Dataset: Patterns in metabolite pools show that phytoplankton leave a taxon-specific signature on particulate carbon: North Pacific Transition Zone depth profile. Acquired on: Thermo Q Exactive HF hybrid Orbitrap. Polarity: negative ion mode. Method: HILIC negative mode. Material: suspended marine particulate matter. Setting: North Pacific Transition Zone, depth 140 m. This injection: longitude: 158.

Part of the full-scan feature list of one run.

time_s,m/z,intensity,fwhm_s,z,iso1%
5,80.964,2.0e7,4,-,-
5,96.969,1.5e7,6,-,-
5,98.966,5.8e6,6,-,-
5,83.024,1.3e6,12,-,-
5,84.990,1.2e6,4,-,-
5,87.008,1.1e6,7,-,-
5,107.035,9.5e5,7,-,-
5,86.024,7.3e5,7,-,-
5,68.013,5.5e5,5,-,-
7,61.987,1.8e8,4,-,-
7,116.928,6.6e7,6,-,-
7,112.985,5.6e6,4,-,-
7,96.959,2.5e6,8,-,-
9,60.008,3.9e6,25,-,-
9,114.935,2.6e6,11,-,-
9,103.039,1.6e6,6,-,-
9,61.001,1.1e6,19,-,-
10,60.869,6.5e5,10,-,-
10,117.018,5.0e5,15,-,-
12,60.983,9.2e5,11,-,-
17,103.039,1.5e6,9,-,-
17,60.967,1.3e6,7,-,-
18,61.018,5.7e5,16,-,-
20,60.983,1.0e6,15,-,-
20,283.265,6.3e5,135,-,-
20,156.012,2.7e6,569,1,8
20,114.935,2.5e6,4,-,-
22,60.870,6.2e5,13,-,-
25,114.935,2.4e6,7,1,4
29,61.115,8.3e5,40,-,-
29,60.870,7.7e5,6,-,-
32,60.983,1.1e6,12,-,-
34,106.040,1.4e6,4,-,-
36,94.980,1.6e6,32,-,-
36,60.983,1.1e6,9,-,-
41,60.870,8.3e5,17,-,-
44,103.039,1.5e6,38,-,-
48,60.983,1.1e6,15,-,-
51,106.040,1.8e6,10,-,-
51,83.024,7.9e5,12,-,-
51,107.035,4.8e5,6,-,-
52,61.017,9.1e5,6,-,-
57,114.935,2.8e6,39,-,-
60,94.980,1.7e6,16,-,-
66,98.966,6.7e5,84,-,-
68,106.040,2.1e6,6,-,-
68,83.024,9.2e5,6,-,-
68,109.040,5.0e5,6,-,-
71,60.870,7.4e5,9,-,-
72,94.980,1.6e6,5,-,-
75,94.980,1.8e6,16,-,-
81,61.017,8.9e5,10,-,-
82,106.040,4.0e6,4,-,-
82,83.024,1.4e6,4,-,-
82,107.035,9.5e5,4,-,-
82,109.040,7.7e5,4,-,-
82,82.040,4.6e5,4,-,-
82,91.029,4.6e5,6,-,-
88,60.983,1.1e6,17,-,-
93,144.964,4.6e5,4,-,-
96,106.040,1.6e6,4,-,-
96,293.176,7.0e5,5,-,-
97,60.983,1.1e6,12,-,-
99,60.870,6.8e5,11,-,-
100,162.982,6.8e5,5,-,-
101,171.139,8.1e5,5,-,-
102,186.154,1.3e6,5,1,12
103,372.245,5.2e5,7,-,-
104,172.139,2.5e6,5,1,9
105,157.123,2.6e6,6,1,11
110,143.107,1.4e6,5,-,-
110,116.928,6.0e5,201,-,-
110,356.250,4.9e5,7,-,-
111,61.002,5.1e5,4,-,-
114,94.980,1.8e6,82,-,-
118,61.017,9.5e5,7,-,-
119,60.983,1.0e6,12,-,-
119,129.091,7.0e5,6,-,-
119,61.017,4.8e5,9,-,-
128,61.115,7.5e5,11,-,-
132,114.935,3.0e6,71,-,-
132,138.019,8.3e5,5,-,-
133,115.075,3.2e6,5,1,6
134,60.983,1.1e6,7,-,-
135,163.076,6.2e5,11,-,-
136,91.021,4.5e6,5,-,-
136,106.040,1.8e6,3,-,-
137,199.097,5.7e5,12,-,-
138,237.125,8.6e5,17,-,-
138,100.960,5.2e5,4,-,-
139,60.967,1.2e6,10,-,-
139,61.018,5.1e5,8,-,-
140,103.039,1.9e6,98,-,-
140,101.060,7.8e5,5,-,-
140,167.057,6.2e5,517,-,-
143,166.054,9.4e6,559,-,-
146,114.935,1.5e6,7,-,-
150,114.935,1.8e6,4,-,-
151,60.983,1.1e6,7,-,-
151,75.008,1.1e6,68,-,-
151,60.870,7.0e5,6,-,-
152,60.967,1.4e6,9,-,-
153,83.024,7.2e5,45,-,-
159,60.008,3.3e6,105,-,-
160,106.040,2.4e6,4,1,5
160,107.035,6.2e5,4,-,-
162,60.870,6.2e5,5,-,-
163,61.115,7.9e5,11,-,-
171,60.983,1.1e6,18,-,-
173,61.002,7.5e5,8,-,-
174,61.017,8.3e5,10,-,-
175,121.029,4.8e5,44,-,-
176,60.870,7.4e5,9,-,-
178,255.233,8.6e5,410,-,-
178,96.959,6.2e5,10,-,-
179,124.990,1.3e6,10,-,-
188,106.040,1.9e6,5,-,-
188,107.035,5.7e5,4,-,-
194,60.983,1.0e6,21,-,-
195,60.870,6.6e5,9,-,-
196,103.039,1.3e6,6,-,-
198,114.935,3.4e6,57,-,-
198,116.934,1.8e6,53,-,-
198,106.040,1.6e6,5,-,-
198,123.901,6.1e5,201,-,-
199,337.907,2.9e6,103,-,-
199,339.905,1.4e6,103,-,-
203,61.001,1.2e6,107,-,-
207,106.040,1.9e6,4,-,-
207,61.017,1.1e6,10,-,-
208,61.996,9.6e5,576,-,-
209,60.967,1.5e6,12,-,-
209,61.018,6.5e5,18,-,-
213,60.870,6.7e5,15,-,-
224,60.983,1.1e6,14,-,-
227,60.983,1.0e6,5,-,-
231,83.024,8.7e5,4,-,-
231,109.040,4.9e5,4,-,-
232,60.983,9.7e5,6,-,-
232,60.870,8.3e5,20,-,-
235,106.040,2.0e6,4,-,-
235,107.035,6.1e5,5,-,-
237,60.967,8.9e5,8,-,-
238,60.983,1.1e6,10,-,-
243,106.040,2.2e6,4,-,-
245,60.983,1.1e6,14,-,-
246,61.115,8.4e5,12,-,-
246,60.870,8.4e5,9,-,-
248,106.040,1.5e6,6,-,-
251,83.024,6.5e5,6,-,-
259,106.040,1.3e6,4,-,-
260,103.039,1.4e6,63,1,6
261,61.001,9.0e5,6,-,-
262,106.040,2.8e6,4,-,-
262,83.024,8.8e5,4,-,-
267,60.967,1.4e6,11,-,-
268,248.974,2.0e7,212,-,-
268,106.040,1.7e6,5,-,-
268,61.017,1.1e6,10,-,-
268,107.035,4.7e5,5,-,-
273,60.983,1.1e6,13,-,-
273,61.002,5.0e5,6,-,-
276,60.870,7.4e5,5,-,-
280,60.983,1.2e6,11,-,-
281,103.039,1.4e6,10,1,10
281,61.002,6.3e5,6,-,-
282,106.040,1.3e6,6,-,-
290,103.039,1.4e6,4,-,-
292,60.967,1.1e6,6,-,-
297,60.983,1.1e6,17,-,-
297,61.002,6.9e5,6,-,-
298,94.980,2.1e6,132,-,-
300,106.040,1.7e6,4,-,-
300,83.024,8.3e5,11,-,-
300,107.035,4.8e5,9,-,-
303,249.977,4.8e5,206,-,-
306,61.987,4.1e6,7,-,-
306,60.967,1.1e6,6,-,-
307,126.904,3.1e6,10,-,-
309,60.983,9.4e5,5,-,-
309,109.040,4.6e5,5,-,-
310,106.040,1.5e6,4,-,-
310,215.838,6.7e5,9,-,-
311,61.001,6.5e5,5,-,-
316,339.905,1.8e6,71,-,-
316,209.949,1.4e6,9,-,-
316,107.035,5.6e5,7,-,-
317,61.987,2.2e7,14,-,-
319,60.870,7.7e5,14,-,-
321,214.833,9.9e5,14,-,-
321,426.839,8.2e5,18,-,-
322,203.869,2.2e6,14,-,-
322,205.867,2.0e6,14,-,-
322,60.983,1.1e6,13,-,-
322,123.901,9.4e5,37,-,-
322,294.800,5.7e5,12,-,-
322,292.802,5.6e5,10,-,-
323,114.935,1.0e7,19,1,3
323,60.967,1.5e6,5,-,-
323,428.838,7.3e5,17,-,-
